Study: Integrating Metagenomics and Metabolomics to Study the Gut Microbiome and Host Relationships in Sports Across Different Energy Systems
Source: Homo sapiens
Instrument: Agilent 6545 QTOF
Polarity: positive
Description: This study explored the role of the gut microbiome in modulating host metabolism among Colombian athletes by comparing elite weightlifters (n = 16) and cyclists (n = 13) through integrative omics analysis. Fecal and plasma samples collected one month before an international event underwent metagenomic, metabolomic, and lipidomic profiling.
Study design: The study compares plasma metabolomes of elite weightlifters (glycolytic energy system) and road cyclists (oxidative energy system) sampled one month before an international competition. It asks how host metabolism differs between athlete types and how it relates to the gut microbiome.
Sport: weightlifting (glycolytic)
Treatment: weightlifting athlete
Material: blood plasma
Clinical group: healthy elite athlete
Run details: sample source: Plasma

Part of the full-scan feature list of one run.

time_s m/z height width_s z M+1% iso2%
890 379.227 9.0e3 5 - - -
892 368.426 9.7e4 7 1 27 4
892 509.382 1.2e4 5 - - -
892 496.385 1.1e4 5 1 25 -
893 282.280 1.0e5 4 1 19 -
894 552.403 3.6e4 6 1 31 6
898 452.359 9.0e3 7 1 28 -
905 313.275 7.7e4 4 1 20 -
905 239.238 3.6e4 4 1 16 -
905 353.267 2.6e4 4 - - -
905 257.248 1.9e4 4 - - -
905 109.101 1.5e4 5 - - -
905 691.531 1.3e4 4 1 46 -
905 95.086 1.2e4 5 - - -
905 331.285 1.2e4 5 - - -
905 83.086 9.9e3 4 - - -
905 123.117 9.5e3 5 - - -
906 376.319 1.8e4 4 1 17 -
908 754.538 3.0e4 7 1 47 -
908 337.167 2.0e4 5 1 28 38
908 778.537 1.3e4 7 1 53 -
908 535.398 9.1e3 7 1 35 -
909 782.572 5.0e5 94 1 46 -
909 808.586 3.0e5 95 1 46 -
909 804.553 1.1e5 6 1 46 -
909 732.555 7.9e4 77 1 44 22
909 830.569 6.2e4 6 1 51 -
909 756.555 5.9e4 61 1 42 -
909 834.602 4.9e4 114 1 50 -
909 697.527 1.7e4 5 1 45 -
909 790.575 1.2e4 16 1 50 -
909 816.590 1.2e4 7 1 53 -
909 820.527 1.2e4 9 1 57 -
909 764.560 9.5e3 49 1 54 -
909 856.584 9.5e3 8 1 67 -
912 336.327 1.3e4 11 1 27 -
918 732.608 1.5e4 112 - - -
918 825.483 9.0e3 30 1 55 -
920 725.558 4.7e4 38 - - -
921 704.580 2.4e5 46 1 24 5
921 757.622 1.1e4 124 - - -
922 703.634 5.5e4 39 - - -
923 512.468 2.1e4 4 1 41 -
923 726.561 1.9e4 40 - - -
924 538.484 1.4e4 5 1 45 -
925 703.577 5.7e5 46 - - -
926 540.447 9.1e3 5 1 30 -
928 496.422 8.6e3 5 1 38 -
929 701.562 4.2e5 26 1 42 -
929 723.543 3.4e4 23 - - -
929 731.606 2.4e4 116 - - -
930 184.074 5.2e4 90 1 8 -
931 371.102 1.9e4 4 - - -
932 724.544 1.7e4 25 - - -
936 806.572 4.5e5 87 1 49 -
936 371.102 2.5e4 4 1 35 20
936 223.064 1.1e4 4 - - -
936 355.070 9.4e3 6 1 37 -
937 521.421 1.1e4 12 1 44 12
948 491.372 1.0e4 5 - - -
949 469.390 5.2e4 5 1 32 -
949 433.368 1.4e4 5 - - -
952 521.421 5.4e4 8 1 33 8
952 503.410 1.4e4 7 1 36 -
954 806.631 4.7e4 39 - - -
954 561.414 1.7e4 8 1 36 -
955 801.554 7.1e4 8 1 56 16
955 812.614 4.7e4 157 1 38 -
956 338.343 5.3e5 9 1 25 3
956 406.330 5.2e4 9 1 25 -
956 219.175 2.9e4 8 1 17 -
956 321.316 1.4e4 9 1 29 -
956 339.383 1.2e4 5 - - -
956 384.348 1.2e4 9 1 34 -
956 422.304 8.5e3 9 1 28 -
958 540.499 1.0e4 4 1 31 -
959 563.429 3.0e4 5 1 39 11
959 281.248 2.5e4 5 1 22 -
959 696.652 1.0e4 27 1 55 -
963 813.683 1.1e4 203 - - -
965 469.390 1.2e4 7 1 35 -
965 284.295 1.1e4 5 - - -
966 810.602 2.1e5 120 1 47 -
966 784.646 5.3e4 72 - - -
966 577.484 2.1e4 6 1 40 -
966 787.662 1.4e4 7 - - -
967 780.554 6.8e5 6 1 45 -
967 796.527 6.9e4 9 1 43 -
967 832.586 6.4e4 32 1 44 -
967 828.553 5.9e4 6 1 48 -
967 806.632 4.1e4 4 - - -
967 796.586 3.1e4 54 1 42 -
967 810.659 2.9e4 6 1 80 -
967 792.591 2.9e4 142 - - -
967 744.556 2.5e4 58 1 47 -
967 796.618 2.3e4 111 1 53 -
967 822.542 1.2e4 21 1 49 -
967 752.522 1.1e4 21 1 42 -
967 339.183 1.1e4 4 - - -
968 758.576 1.5e6 151 1 77 -
968 772.619 1.0e4 75 - - -
968 766.535 8.8e3 28 1 60 -
970 793.594 1.5e4 147 - - -
974 281.248 2.5e4 5 - - -
974 563.429 2.3e4 5 1 39 -
975 310.311 4.4e4 5 1 26 -
975 623.454 1.4e4 6 2 66 -
976 772.588 2.9e4 153 1 49 -
976 518.370 1.8e4 5 1 32 -
976 381.300 1.2e4 4 - - -
976 419.317 1.0e4 45 - - -
976 159.065 9.5e3 3 - - -
978 601.440 2.2e4 6 2 63 -
979 575.468 1.1e4 6 - - -
979 284.295 8.8e3 4 - - -
980 579.427 2.6e4 5 2 61 -
980 731.543 2.4e4 46 - - -
981 810.658 2.8e4 46 - - -
983 557.414 2.1e4 5 2 66 -
985 730.540 5.6e4 42 - - -
986 535.401 1.3e4 6 2 83 -
986 494.567 1.1e4 6 1 45 -
989 513.389 9.5e3 6 2 60 -
990 640.589 4.3e4 5 1 44 9
990 336.327 2.0e4 4 1 25 -
990 647.513 1.4e4 13 1 39 -
990 523.437 1.2e4 6 - - -
992 406.331 1.7e4 6 1 27 -
992 577.483 1.5e4 6 1 38 -
992 341.306 1.1e4 4 - - -
992 772.620 1.1e4 17 - - -
993 666.604 1.5e4 6 1 45 -
993 340.358 1.4e4 8 - - -
993 610.578 1.1e4 6 1 47 -
994 820.618 9.1e3 106 - - -
995 760.585 7.3e5 114 1 35 9
995 563.429 2.0e4 5 1 39 -
996 484.343 1.3e4 4 1 36 -
997 531.409 2.3e4 12 1 43 11
997 416.353 1.8e4 5 1 32 -
998 628.196 1.7e4 4 1 57 -
998 809.651 1.6e4 129 - - -
998 371.102 1.2e4 4 - - -
999 760.648 7.3e4 136 - - -
1000 366.374 2.2e4 7 1 29 -
1000 425.305 9.5e3 4 - - -
1001 832.634 1.1e4 8 1 61 -
1002 628.196 2.0e4 4 1 50 42
1002 371.102 1.3e4 5 1 34 -
1002 355.070 8.7e3 5 - - -
1003 789.618 1.8e4 176 - - -
1004 746.571 1.4e4 117 - - -
1005 730.595 3.6e4 58 - - -
1005 121.051 2.3e4 243 - - -
1006 858.497 9.0e3 82 - - -
1009 568.429 6.6e4 4 1 45 8
1009 700.558 1.2e4 6 - - -
1010 729.592 7.0e4 59 - - -
1010 746.604 1.0e4 191 - - -
1011 656.532 1.6e4 5 1 40 -
1013 612.506 1.8e4 6 1 33 -
1013 881.481 1.4e4 91 - - -
1013 814.626 8.4e3 146 1 43 30
1014 680.482 3.3e4 27 1 51 -
1014 758.685 1.8e4 9 - - -
1014 407.389 1.7e4 5 1 37 -
1014 465.393 1.2e4 5 - - -
1014 685.437 1.2e4 24 1 42 -
1015 663.456 2.7e5 26 1 45 11
1015 708.513 1.5e4 23 - - -
1015 281.248 8.7e3 8 1 26 -
1016 770.600 2.4e4 104 1 39 -
1016 568.479 1.7e4 6 1 45 -
1016 591.460 1.6e4 12 1 35 -
1016 772.619 9.8e3 19 - - -
1017 880.478 2.6e4 90 - - -
1017 764.541 1.8e4 29 - - -
1018 524.453 1.9e4 6 1 35 -
1018 366.374 1.4e4 8 1 27 -
1019 522.598 2.3e4 7 1 38 -
1019 480.426 1.5e4 5 1 32 -
1019 763.596 1.3e4 131 - - -
1020 615.460 1.2e4 17 1 44 -
1020 419.374 1.1e4 5 1 25 -
1020 593.477 1.1e4 15 1 47 -
1021 682.547 1.1e4 5 1 40 -
1021 375.347 9.6e3 5 - - -
1022 673.530 1.9e4 23 - - -
1023 520.437 6.5e4 16 1 37 8
1023 638.522 1.2e4 5 1 41 -
1023 431.353 9.1e3 9 1 30 -
1024 566.413 4.0e4 4 1 49 14
1024 332.332 1.3e4 165 - - -
1024 765.545 1.1e4 34 - - -
1025 617.477 9.2e4 10 1 37 -
1025 595.495 6.4e4 7 1 37 12
1025 577.484 5.9e4 8 1 41 13
1025 279.232 1.7e4 17 1 24 -
1025 559.473 1.3e4 11 1 45 -
1025 633.452 1.1e4 9 - - -
1026 594.494 1.4e4 5 - - -
1027 584.264 4.6e5 6 - - -
1027 585.270 3.2e5 4 1 28 5
1027 299.140 2.5e5 5 1 17 3
1027 668.621 7.0e4 7 1 47 12
1027 581.240 4.9e4 4 1 55 -
1027 283.108 3.9e4 4 1 25 -
1027 286.132 2.4e4 6 1 24 -
1027 583.254 2.4e4 6 - - -
1027 1042.687 1.7e4 4 1 70 -
1027 603.222 1.6e4 4 1 30 -
1027 607.253 1.4e4 6 1 43 -
1027 634.454 9.2e3 107 - - -
1028 610.185 3.2e4 21 1 55 44
1028 550.469 1.4e4 6 1 46 -
1029 506.442 1.4e4 5 1 31 -
1030 694.636 1.1e4 9 1 39 -
1030 505.426 1.1e4 5 - - -
1031 756.556 1.2e5 43 1 47 -
1031 766.576 8.1e4 74 - - -
1031 810.657 2.0e4 15 - - -
1031 778.539 2.0e4 42 1 53 -
1031 638.610 2.0e4 6 1 36 12
1031 818.606 1.3e4 87 1 66 -
1031 788.559 1.3e4 12 1 46 -
1031 802.538 1.3e4 6 1 49 -
1031 828.554 1.3e4 8 - - -
1031 563.468 9.3e3 17 1 37 -
1031 674.530 8.6e3 25 - - -
1032 768.592 1.2e5 84 1 46 -
1032 575.468 1.4e4 11 1 47 -
1032 836.615 1.4e4 199 1 52 -
1033 519.403 2.7e4 8 - - -
1033 298.348 2.5e4 173 - - -
1033 304.301 1.9e4 178 - - -
1036 689.561 4.2e4 34 1 47 -
1037 270.316 1.3e4 148 - - -
1037 882.491 1.2e4 81 1 58 -
1037 906.492 8.3e3 69 1 65 -
1038 854.573 1.3e4 20 1 61 -
1039 776.233 1.5e4 5 1 68 50
1040 149.024 2.4e5 5 1 9 -
1040 391.285 2.1e4 5 1 29 -
1040 121.029 1.8e4 5 - - -
1040 413.268 1.8e4 5 1 24 -
1041 767.580 3.9e4 78 - - -
1041 568.430 1.1e4 5 1 47 -
1041 167.034 1.0e4 5 - - -
1043 619.491 2.4e4 5 1 32 9
1044 473.319 1.5e4 4 1 33 -
1046 547.521 1.5e4 8 1 34 15
1050 355.070 8.6e3 23 - - -
1051 675.678 1.6e5 5 1 48 13
1051 321.316 6.4e4 5 1 24 -
1051 776.233 3.6e4 5 1 72 56
1051 303.305 1.6e4 5 - - -
1051 212.201 1.4e4 5 - - -
1051 226.217 1.3e4 5 - - -
1051 114.091 1.3e4 5 - - -
1051 268.264 1.2e4 5 - - -
1051 156.139 1.2e4 5 - - -
1051 128.107 1.2e4 5 - - -
1051 254.248 1.1e4 5 - - -
1052 338.345 1.4e6 5 1 37 4
1052 198.185 1.2e4 5 - - -
1052 184.170 1.2e4 5 - - -
1052 240.233 1.2e4 5 - - -
1052 282.280 1.1e4 5 1 22 -
1052 170.154 1.1e4 5 - - -
1052 142.123 1.0e4 5 - - -
1052 97.101 9.1e3 5 - - -
1055 832.241 9.3e4 36 1 79 65
1057 459.304 4.7e4 5 1 33 5
1057 835.240 3.3e4 36 1 48 21
1057 904.478 1.8e4 34 1 61 -
1057 476.329 9.1e3 5 - - -
1058 403.241 1.0e4 5 1 27 -
1060 784.587 6.4e5 141 1 38 -
1060 744.588 2.5e4 86 - - -
1060 579.499 1.0e4 6 1 42 -
1061 786.602 3.4e5 178 1 43 -
1061 743.580 2.3e4 71 - - -
1062 772.620 9.2e3 11 - - -
1063 702.215 1.3e4 5 1 59 50
1064 519.139 1.3e4 12 1 50 36
1064 281.052 1.2e4 10 1 29 20
1065 783.641 8.1e4 45 1 80 -
1065 536.166 6.8e4 12 1 48 35
1065 742.576 4.7e4 67 - - -
1065 786.661 4.2e4 23 - - -
1065 503.108 1.4e4 12 1 45 37
1066 804.553 1.5e5 31 1 50 -
1066 820.527 2.7e4 22 1 49 -
1066 816.590 8.4e3 23 1 53 -
1068 782.574 1.4e6 46 1 64 -
1068 794.607 8.6e4 30 1 50 29
1068 790.575 2.1e4 28 1 55 -
1068 745.593 1.2e4 81 - - -
1068 754.541 9.3e3 30 - - -
1068 659.482 8.6e3 7 2 74 -
1069 619.492 2.9e4 10 1 42 12
1071 281.248 2.2e4 10 1 21 -
1071 369.352 1.3e4 37 - - -
1072 637.469 1.4e4 8 2 67 -
1073 100.957 2.2e4 22 1 9 -
1073 702.214 9.4e3 7 1 66 40
1074 98.961 6.0e4 23 - - -
1074 85.941 1.3e4 21 - - -
1075 57.935 1.3e4 23 - - -
1075 884.497 1.3e4 19 1 68 77
1075 116.972 1.1e4 26 - - -
1075 860.499 8.5e3 19 1 66 77
1077 615.456 1.3e4 8 2 67 -
1080 75.946 2.9e4 29 - - -
1081 77.941 1.3e4 29 - - -
1082 593.443 1.0e4 9 2 77 -
1085 478.330 1.4e4 23 - - -
1094 619.492 1.2e4 10 1 36 12
1137 363.789 8.5e3 63 - - -
1139 453.784 1.8e4 39 1 16 -
1141 71.930 3.9e4 77 - - -
1141 408.787 8.8e3 44 - - -
1145 89.940 1.7e4 84 - - -
1146 71.940 8.4e3 90 - - -
1148 318.792 8.5e3 57 - - -
1166 55.935 2.1e4 73 - - -
1166 172.862 8.7e3 29 - - -
1167 72.937 2.6e5 64 1 3 -
1167 105.935 3.0e4 77 - - -
1168 190.872 1.4e4 42 - - -
1168 97.953 8.6e3 48 - - -
1169 88.932 4.6e4 56 - - -
1169 106.942 1.3e4 60 - - -
1169 246.862 1.3e4 26 - - -
1170 90.948 7.1e4 66 - - -
1170 113.964 2.1e4 44 - - -
1171 81.938 4.1e4 51 1 5 -
1171 70.942 1.9e4 55 - - -
1171 87.924 8.9e3 67 - - -
1172 99.948 1.2e5 54 - - -
1172 73.945 4.1e4 77 - - -
